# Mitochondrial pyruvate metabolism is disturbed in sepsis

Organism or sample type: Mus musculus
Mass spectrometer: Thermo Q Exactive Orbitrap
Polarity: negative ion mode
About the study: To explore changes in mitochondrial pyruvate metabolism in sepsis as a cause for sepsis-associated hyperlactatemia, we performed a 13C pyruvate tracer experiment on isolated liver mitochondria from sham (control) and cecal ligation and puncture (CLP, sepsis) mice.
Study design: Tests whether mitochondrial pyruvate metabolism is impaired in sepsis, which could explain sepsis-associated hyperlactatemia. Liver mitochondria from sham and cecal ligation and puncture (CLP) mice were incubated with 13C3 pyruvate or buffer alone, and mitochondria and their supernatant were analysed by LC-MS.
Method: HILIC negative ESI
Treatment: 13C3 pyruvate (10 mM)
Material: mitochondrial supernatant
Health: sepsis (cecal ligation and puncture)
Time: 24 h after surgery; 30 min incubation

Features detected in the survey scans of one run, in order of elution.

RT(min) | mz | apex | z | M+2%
9.58 | 239.871 | 4.3e5 | - | -
9.59 | 139.038 | 1.1e6 | - | -
9.60 | 302.232 | 2.0e6 | - | -
9.65 | 127.015 | 3.8e5 | - | -
9.65 | 206.906 | 3.1e5 | - | -
9.67 | 237.871 | 5.9e5 | - | -
9.71 | 101.024 | 9.4e6 | - | -
9.71 | 119.035 | 5.5e6 | - | -
9.71 | 240.870 | 9.6e5 | - | -
9.71 | 164.895 | 6.2e5 | - | -
9.72 | 143.991 | 1.9e6 | - | -
9.72 | 184.007 | 3.4e5 | - | -
9.72 | 186.150 | 3.2e5 | - | -
9.73 | 324.176 | 4.0e5 | - | -
9.73 | 167.032 | 3.4e5 | - | -
9.75 | 242.872 | 3.8e5 | - | -
9.76 | 183.027 | 6.9e5 | - | -
9.76 | 349.196 | 3.9e5 | - | -
9.77 | 186.046 | 3.7e5 | - | -
9.81 | 251.014 | 7.2e5 | - | -
9.81 | 238.869 | 6.5e5 | - | -
9.83 | 172.958 | 2.0e6 | - | -
9.83 | 171.986 | 1.4e6 | - | -
9.83 | 144.967 | 5.5e5 | - | -
9.83 | 232.978 | 3.9e5 | - | -
9.84 | 169.012 | 5.6e6 | - | -
9.84 | 185.043 | 5.5e6 | - | -
9.84 | 162.893 | 1.5e6 | - | -
9.84 | 160.893 | 1.0e6 | - | -
9.84 | 159.894 | 1.0e6 | - | -
9.84 | 156.895 | 9.2e5 | - | -
9.84 | 204.904 | 7.1e5 | - | -
9.84 | 146.966 | 6.7e5 | - | -
9.84 | 147.030 | 5.0e5 | - | -
9.84 | 198.905 | 4.8e5 | - | -
9.84 | 125.024 | 4.7e5 | - | -
9.84 | 123.028 | 4.4e5 | - | -
9.84 | 201.957 | 4.3e5 | - | -
9.84 | 149.024 | 3.8e5 | - | -
9.84 | 269.087 | 3.3e5 | - | -
9.85 | 117.929 | 4.5e6 | - | -
9.85 | 171.030 | 1.2e6 | - | -
9.87 | 213.038 | 1.5e6 | - | -
9.87 | 169.017 | 8.4e5 | - | -
9.88 | 203.904 | 3.3e5 | - | -
9.89 | 197.006 | 1.6e6 | - | -
9.90 | 104.043 | 1.3e6 | - | -
9.92 | 202.903 | 5.0e5 | - | -
9.92 | 230.175 | 4.0e5 | - | -
9.94 | 182.996 | 4.5e5 | - | -
9.95 | 232.118 | 3.6e5 | - | -
9.96 | 101.024 | 8.0e6 | - | -
9.96 | 96.970 | 4.4e6 | - | -
9.96 | 117.929 | 4.2e6 | - | -
9.96 | 88.012 | 1.0e6 | - | -
9.96 | 390.230 | 4.0e5 | - | -
9.99 | 147.030 | 5.3e5 | - | -
10.01 | 164.002 | 5.4e5 | - | -
10.02 | 202.026 | 3.0e5 | - | -
10.03 | 282.019 | 3.3e5 | - | -
10.05 | 119.035 | 5.3e6 | 1 | -
10.05 | 216.048 | 2.2e6 | - | -
10.05 | 353.160 | 3.5e5 | - | -
10.06 | 254.024 | 1.1e6 | - | -
10.06 | 188.017 | 8.7e5 | - | -
10.07 | 377.227 | 6.8e5 | - | -
10.08 | 200.016 | 6.6e6 | 1 | -
10.09 | 209.977 | 5.8e5 | - | -
10.09 | 248.007 | 5.4e5 | - | -
10.09 | 186.001 | 4.1e5 | - | -
10.10 | 266.978 | 1.1e6 | - | -
10.10 | 232.030 | 5.4e5 | - | -
10.10 | 158.006 | 5.1e5 | - | -
10.10 | 202.032 | 3.0e5 | - | -
10.11 | 147.977 | 1.2e6 | - | -
10.11 | 349.231 | 8.6e5 | - | -
10.11 | 149.974 | 3.8e5 | - | -
10.12 | 365.154 | 6.5e5 | 1 | -
10.12 | 313.023 | 5.8e5 | - | -
10.13 | 265.980 | 1.6e6 | - | -
10.13 | 285.029 | 1.1e6 | - | -
10.15 | 432.269 | 4.9e5 | - | -
10.16 | 99.009 | 1.5e6 | - | -
10.16 | 171.030 | 7.2e5 | - | -
10.17 | 267.975 | 6.2e5 | - | -
10.18 | 325.187 | 3.7e5 | - | -
10.19 | 89.016 | 8.5e6 | - | -
10.20 | 186.006 | 2.4e6 | - | -
10.20 | 187.995 | 6.6e5 | - | -
10.20 | 432.134 | 5.6e5 | - | -
10.20 | 144.027 | 3.9e5 | - | -
10.20 | 263.034 | 3.7e5 | - | -
10.21 | 147.030 | 4.5e5 | - | -
10.23 | 379.233 | 3.1e5 | - | -
10.24 | 297.982 | 8.4e5 | - | -
10.24 | 219.000 | 7.3e5 | - | -
10.24 | 203.022 | 3.6e5 | - | -
10.24 | 279.012 | 3.0e5 | - | -
10.27 | 235.908 | 3.5e5 | - | -
10.28 | 316.033 | 2.6e6 | - | -
